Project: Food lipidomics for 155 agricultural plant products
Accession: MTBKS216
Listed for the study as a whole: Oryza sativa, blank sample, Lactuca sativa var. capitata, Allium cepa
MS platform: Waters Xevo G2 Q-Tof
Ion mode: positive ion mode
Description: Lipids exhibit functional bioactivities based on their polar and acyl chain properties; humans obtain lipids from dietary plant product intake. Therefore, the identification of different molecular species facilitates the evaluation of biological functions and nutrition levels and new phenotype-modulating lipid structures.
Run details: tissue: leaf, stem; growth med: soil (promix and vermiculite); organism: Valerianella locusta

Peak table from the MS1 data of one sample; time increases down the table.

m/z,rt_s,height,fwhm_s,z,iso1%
708.6518,390,3.3e2,9,-,-
873.5220,391,1.5e3,6,-,-
535.4248,391,7.1e2,5,-,-
757.5388,391,4.9e2,5,-,-
750.6355,391,4.5e2,7,-,-
1445.9442,391,4.2e2,5,-,-
397.3698,391,3.9e2,4,-,-
892.5384,391,3.8e2,15,-,-
607.5997,392,1.1e3,5,1,43
748.6177,392,8.4e2,8,-,-
190.9628,392,8.0e2,28,-,-
170.1304,392,6.9e2,12,-,-
843.6521,392,6.7e2,5,-,-
875.5426,392,6.1e2,4,-,-
766.6185,392,6.1e2,5,-,-
778.5270,392,5.9e2,15,-,-
659.5993,392,4.6e2,5,1,47
699.5753,392,3.8e2,5,-,-
207.1625,392,3.7e2,16,-,-
938.7200,392,2.9e2,3,-,-
857.6830,392,8.8e2,9,1,49
886.7330,392,7.6e2,8,-,-
783.5800,392,6.4e2,2,-,-
885.6911,392,6.4e2,2,-,-
763.6034,392,5.3e2,8,-,-
878.6673,392,5.2e2,5,-,-
874.4974,392,4.9e2,7,-,-
1101.8635,392,4.8e2,8,-,-
1102.8451,392,3.6e2,4,-,-
784.5406,392,3.4e2,8,-,-
425.7962,392,3.4e2,5,-,-
1444.9075,392,3.1e2,6,-,-
761.5701,392,2.8e2,5,-,-
884.7060,393,1.6e3,13,-,-
1050.8152,393,1.3e3,4,-,-
857.6711,393,7.3e2,6,-,-
897.7228,393,5.0e2,10,-,-
778.5454,393,5.0e2,4,-,-
392.2952,393,4.9e2,4,-,-
823.6639,393,4.0e2,20,-,-
